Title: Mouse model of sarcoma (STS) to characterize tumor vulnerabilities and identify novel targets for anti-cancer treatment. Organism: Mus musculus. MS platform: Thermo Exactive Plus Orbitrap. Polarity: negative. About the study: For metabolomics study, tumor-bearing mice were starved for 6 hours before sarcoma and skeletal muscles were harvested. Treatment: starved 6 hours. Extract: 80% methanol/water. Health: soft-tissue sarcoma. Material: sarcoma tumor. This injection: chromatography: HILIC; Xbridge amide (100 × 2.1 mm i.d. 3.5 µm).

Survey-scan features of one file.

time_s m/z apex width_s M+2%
174 90.028 8.3e6 12 -
174 558.334 2.2e6 7 30
176 277.060 4.8e5 9 32
176 580.363 3.7e5 9 -
176 88.997 3.6e5 13 -
177 582.378 2.5e6 9 7
178 111.020 3.3e6 9 -
178 89.021 2.3e6 18 -
178 530.301 1.3e6 7 27
178 612.390 1.3e6 11 7
178 578.347 4.9e5 13 -
178 101.024 4.7e5 28 -
179 241.083 4.9e5 9 -
180 554.347 4.5e6 8 6
181 584.357 3.7e6 9 8
181 145.051 6.3e5 17 -
181 89.052 4.8e5 12 -
184 480.309 1.9e6 7 3
184 89.015 5.3e5 19 -
184 88.997 4.5e5 6 -
184 478.294 3.5e5 7 -
185 103.040 4.2e6 47 -
185 89.033 4.5e5 14 -
189 452.278 1.2e6 10 -
189 89.016 3.9e5 21 -
191 201.038 1.9e6 25 2
191 89.028 1.7e6 5 -
194 73.029 8.5e5 8 -
194 119.035 8.1e5 8 -
194 89.034 3.7e5 14 -
196 89.024 3.2e8 16 1
196 226.996 2.4e6 22 1
196 87.009 9.9e5 18 -
196 71.014 6.6e5 13 -
196 160.062 4.7e5 8 -
196 221.012 3.7e5 14 -
198 118.023 7.1e5 5 -
199 129.019 7.7e5 12 -
200 73.029 2.6e6 16 -
200 142.998 1.8e6 21 -
200 228.993 7.2e5 25 -
203 89.024 2.1e8 8 -
204 173.009 1.1e6 17 -
204 129.019 9.6e5 5 -
204 281.051 6.9e5 17 -
204 111.009 5.8e5 31 -
204 263.041 3.9e5 17 -
206 128.035 6.9e5 11 -
206 187.042 6.1e5 23 -
215 73.029 3.3e6 5 1
215 90.028 1.3e6 10 -
215 129.019 1.0e6 15 -
215 152.996 5.2e5 8 -
215 141.017 3.9e5 61 -
216 218.103 1.0e7 13 1
216 888.580 5.3e5 22 -
217 175.025 1.1e7 14 1
217 73.029 3.5e6 5 1
217 128.035 2.3e6 11 1
217 119.035 6.6e5 23 -
217 146.046 6.5e5 9 5
217 160.061 3.9e5 9 -
219 117.019 3.4e7 19 1
219 99.009 1.1e6 28 -
219 174.017 1.1e6 17 1
219 211.001 4.1e5 21 -
220 73.029 3.8e6 12 1
220 115.004 1.0e6 17 4
220 105.019 4.7e5 10 -
224 105.019 4.4e5 8 -
237 761.586 4.3e5 22 12
237 814.564 4.2e5 29 -
238 135.031 1.1e7 18 -
238 171.139 5.5e5 30 -
243 89.024 5.5e6 9 -
245 243.062 2.7e6 17 1
245 171.139 5.3e5 12 -
245 94.981 4.5e5 76 -
245 111.020 4.1e5 18 -
250 89.024 4.7e6 5 -
250 151.026 2.9e6 5 -
251 73.029 7.7e5 27 -
252 112.052 5.6e6 21 -
254 134.047 6.4e5 38 -
255 89.024 3.6e6 7 -
259 89.024 4.1e6 13 -
262 151.026 5.3e6 17 -
262 864.581 1.6e6 34 -
262 171.139 5.6e5 12 -
267 157.037 7.9e6 9 1
268 114.031 1.2e6 16 -
268 245.078 8.9e5 20 -
268 171.139 5.8e5 5 -
268 97.004 5.6e5 16 -
268 245.043 3.9e5 47 -
272 171.139 5.4e5 14 -
277 89.024 2.9e6 18 -
284 141.017 5.4e5 21 -
288 73.029 6.0e5 14 -
289 89.024 2.1e6 14 -
294 73.029 5.8e5 32 -
296 141.017 5.8e5 13 -
301 89.024 1.7e6 9 -
301 840.582 8.1e5 44 -
313 141.017 7.5e5 18 -
323 89.024 1.7e6 15 -
323 73.029 4.9e5 8 -
326 267.073 6.7e6 25 1
326 135.031 4.3e5 28 -
327 816.580 1.6e6 61 -
330 141.017 7.8e5 17 -
331 89.024 1.5e6 36 -
335 89.024 1.4e6 10 -
338 141.017 8.1e5 10 -
343 163.061 6.4e5 6 -
345 73.029 4.5e5 10 -
348 141.017 8.7e5 7 -
351 842.597 4.4e5 63 14
353 223.082 1.6e6 28 1
353 141.017 9.1e5 6 -
358 163.061 1.2e6 26 1
360 141.017 9.1e5 9 -
366 89.024 1.3e6 22 -
382 242.078 1.1e6 23 -
382 171.139 4.7e5 100 -
384 73.029 5.0e5 31 -
387 164.072 6.4e6 9 -
389 89.024 1.1e6 14 -
392 203.082 4.4e6 21 -
399 164.072 1.3e7 12 -
399 243.062 5.0e6 13 1
399 818.595 7.5e5 20 13
399 147.045 6.5e5 19 -
399 128.035 4.5e5 11 -
399 153.031 4.5e5 13 -
407 130.087 3.0e7 22 -
407 117.019 5.1e6 13 1
407 131.090 2.0e6 22 1
407 212.090 3.5e5 23 -
411 151.061 6.2e5 14 1
412 282.084 6.2e5 9 -
413 175.025 5.3e6 9 1
417 134.047 8.3e5 85 -
423 222.098 8.8e5 11 1
423 258.075 6.6e5 11 33
423 245.043 3.9e5 17 2
427 148.044 2.8e6 9 4
427 141.017 1.4e6 67 -
427 135.030 8.5e5 9 -
428 217.003 2.9e6 22 1
428 201.025 2.2e6 22 14
429 167.021 1.7e6 10 1
430 133.014 2.0e6 9 -
430 361.092 3.9e5 8 -
432 166.029 3.1e6 6 6
433 291.044 1.5e6 6 -
433 541.072 5.0e5 6 -
433 416.059 3.8e5 6 -
434 521.034 5.0e5 10 -
435 124.007 9.4e8 8 5
435 499.051 4.0e7 8 17
435 125.010 2.1e7 8 -
435 624.068 1.6e7 8 26
435 749.086 1.6e7 7 28
435 874.101 1.1e7 7 34
435 374.037 6.5e6 8 10
435 125.004 3.4e6 8 -
435 106.981 2.1e6 8 -
435 874.602 1.3e6 6 24
435 812.591 9.6e5 6 -
435 503.042 4.4e5 8 -
436 249.022 1.0e8 8 9
436 125.007 7.2e6 8 -
436 180.067 2.6e6 10 -
436 936.607 1.9e6 6 39
436 999.115 1.5e6 7 -
436 937.107 8.9e5 6 42
436 811.592 8.8e5 6 -
436 877.098 7.7e5 7 -
436 250.021 7.2e5 7 -
437 124.012 6.1e6 10 -
437 124.010 4.5e6 11 -
437 124.013 2.3e6 10 -
437 124.015 1.1e6 9 -
440 271.004 2.0e6 13 12
440 411.984 5.8e5 11 -
440 396.006 4.8e5 11 23
440 346.990 4.6e5 13 -
440 331.013 3.8e5 13 -
441 116.072 9.8e6 7 -
441 281.997 9.0e5 7 -
441 245.043 7.3e5 7 -
441 266.019 6.0e5 7 22
441 286.978 4.3e5 13 -
441 206.010 4.2e5 6 -
442 452.138 6.0e5 5 -
444 114.056 1.7e7 6 -
445 201.025 2.9e6 18 14
445 181.072 2.8e6 7 1
445 304.071 6.7e5 10 6
445 294.120 6.6e5 6 -
447 217.003 4.6e6 17 1
447 195.051 2.1e6 10 2
447 141.017 1.5e6 17 -
447 287.161 1.2e6 6 -
447 213.124 4.8e5 6 -
448 215.033 1.5e6 10 35
448 586.097 8.8e5 5 6
449 179.056 3.2e6 10 1
449 113.024 1.7e6 9 -
449 101.024 7.4e5 10 -
449 161.046 6.3e5 10 -
449 143.035 6.3e5 10 -
449 367.106 4.0e5 8 -
450 181.029 1.6e6 10 5
452 174.041 2.5e6 5 -
452 147.030 7.8e5 5 -
453 304.061 1.1e6 5 -
453 174.992 5.0e5 16 -
454 133.014 2.1e7 11 1
454 115.004 2.5e6 11 1
454 226.996 1.4e6 7 -
454 192.991 6.4e5 7 -
454 308.099 4.7e5 6 -
454 211.001 3.7e5 15 -
455 558.065 1.1e7 6 5
455 303.084 1.8e6 5 -
455 285.073 6.9e5 5 -
455 286.060 4.4e5 12 -
455 331.072 4.3e5 7 -
456 346.056 4.3e7 6 2
456 693.123 6.1e5 5 -
456 475.097 6.1e5 5 -
456 429.021 5.2e5 7 -
456 253.009 3.5e5 6 -
458 343.020 6.9e6 6 -
458 606.075 4.6e6 6 6
458 518.069 3.5e6 6 -
458 302.534 3.4e6 5 -
458 516.054 6.1e5 5 -
458 305.028 5.3e5 7 -
459 171.006 6.2e7 7 5
459 478.090 4.9e6 5 -
459 341.005 4.4e6 6 -
459 168.991 3.6e6 7 14
459 324.094 2.8e6 6 -
459 476.075 1.5e6 5 -
459 653.141 1.3e6 5 -
459 338.989 1.0e6 6 -
459 239.034 9.8e5 5 -
459 318.060 9.1e5 5 -
459 495.042 8.0e5 6 -
459 328.058 6.0e5 5 -
459 168.028 4.9e5 5 -
459 288.120 4.4e5 6 -
459 496.107 3.8e5 5 -
460 306.077 9.4e7 6 4
460 128.035 1.4e7 6 -
460 323.029 9.8e6 6 2
460 654.125 6.7e6 5 -
460 102.056 6.7e6 6 -
460 519.053 6.5e6 6 4
460 147.049 4.7e6 5 -
460 154.975 3.3e6 6 -
460 517.037 1.5e6 6 -
460 694.106 1.3e6 5 -
460 272.089 1.2e6 6 -
460 494.092 9.7e5 5 -
460 310.994 7.6e5 5 -
460 146.041 5.8e5 5 -
460 146.040 5.8e5 5 -
460 146.052 5.6e5 5 -
460 462.059 5.5e5 5 -
460 324.974 5.0e5 5 -
460 108.012 4.0e5 6 -
460 401.026 4.0e5 6 -
461 347.040 2.1e8 6 2
461 695.090 1.2e7 5 6
461 244.023 1.2e6 6 -
461 135.030 8.0e5 6 -
461 369.022 6.7e5 6 -
461 671.077 6.7e5 5 -
461 613.142 5.8e5 5 -
461 166.975 5.4e5 5 -
461 503.022 5.2e5 5 -
461 268.974 5.1e5 5 -
461 404.043 4.8e5 5 -
461 487.027 4.7e5 5 -
461 472.054 3.6e5 6 -
462 445.017 4.6e7 5 3
462 565.049 3.5e6 5 5
462 184.986 2.6e6 6 -
462 268.983 2.2e6 7 -
462 267.073 2.0e6 6 -
462 404.054 1.8e6 6 -
462 444.033 1.5e6 6 -
462 138.980 1.4e6 7 -
462 421.006 1.4e6 5 -
462 542.993 1.4e6 5 -
462 772.045 9.4e5 3 -
462 577.060 8.4e5 5 -
462 282.021 7.7e5 5 -
462 112.052 6.3e5 3 -
462 174.947 5.0e5 17 -
462 466.999 4.6e5 5 -
463 229.012 7.4e6 6 2
463 354.061 4.1e6 5 -
463 478.109 2.6e6 6 -
463 674.067 1.7e6 5 -
463 576.088 1.4e6 5 -
463 653.041 1.3e6 5 -
463 130.051 1.3e6 9 -
463 326.989 1.3e6 7 -
463 210.028 1.1e6 6 -
463 521.969 1.1e6 3 -
463 707.159 7.4e5 3 -
463 838.231 6.8e5 3 -
463 216.928 6.2e5 7 -
463 936.206 6.1e5 3 -
463 266.967 5.7e5 7 -
463 243.028 5.4e5 7 -
463 300.049 5.1e5 7 -
463 354.984 4.7e5 6 -
463 308.005 4.3e5 5 -
463 390.900 4.1e5 3 -
463 366.027 3.9e5 5 -
464 194.946 3.9e7 6 2
464 176.936 3.4e7 6 1
464 132.030 1.6e7 7 1
464 292.924 6.3e6 5 -
464 158.925 4.5e6 6 -
464 555.064 4.0e6 6 -
464 423.993 3.4e6 5 -
464 326.016 3.2e6 6 -
464 257.007 2.3e6 18 -
464 817.205 1.0e6 6 -
464 686.136 9.5e5 6 -
464 160.062 9.4e5 6 -
464 609.179 6.8e5 5 -
464 740.251 5.7e5 6 -
464 915.183 5.1e5 5 -
464 784.113 5.0e5 5 -
466 130.062 3.6e7 6 1
466 228.039 1.6e7 6 1
466 359.109 8.1e6 6 -
466 457.086 8.0e6 6 3
466 621.250 6.4e6 6 4
466 490.178 5.2e6 6 3
466 321.088 4.1e6 6 4
466 588.156 3.1e6 5 5
466 752.322 2.8e6 6 -
466 719.228 1.9e6 5 -
466 850.300 1.8e6 5 8
466 883.392 1.8e6 5 -
466 322.045 1.2e6 7 -
466 338.067 1.1e6 6 -
466 981.369 1.1e6 5 -
466 948.277 9.9e5 5 -
466 247.057 9.3e5 6 -
466 273.038 6.7e5 6 -
466 258.039 5.4e5 6 -
466 353.078 5.2e5 6 -
466 304.061 4.2e5 6 -
466 231.099 4.1e5 5 -
466 229.047 4.0e5 5 -
467 261.131 5.1e6 6 -
467 112.052 3.9e6 10 -
467 392.201 2.4e6 6 -
467 362.051 1.6e6 7 -
467 654.342 1.3e6 6 -
467 357.104 1.3e6 5 -
467 233.078 1.2e6 5 -
467 523.270 1.0e6 6 -
467 785.414 8.8e5 5 -
467 289.033 8.0e5 6 -
467 250.021 6.5e5 8 -
467 688.165 4.6e5 5 -
467 131.059 4.0e5 6 -
467 783.305 4.0e5 5 -
468 426.022 1.2e7 8 3
468 390.092 5.0e6 7 3
468 521.161 4.4e6 6 3
468 793.176 4.2e6 5 8
468 619.141 2.4e6 7 4
468 760.084 2.2e6 6 11
468 291.167 2.0e6 5 -
468 258.075 1.2e6 6 -
468 924.245 9.0e5 5 -
468 283.114 6.5e5 7 -
468 750.213 6.0e5 6 -
468 356.052 4.8e5 5 -
468 274.105 4.2e5 6 -
468 652.233 4.2e5 6 -
468 914.374 4.0e5 5 -
468 229.083 3.5e5 5 -
469 662.104 4.0e6 6 5
469 540.053 2.5e6 6 4
469 488.069 1.2e6 7 -
469 402.995 1.1e6 6 -
469 220.119 1.1e6 7 -
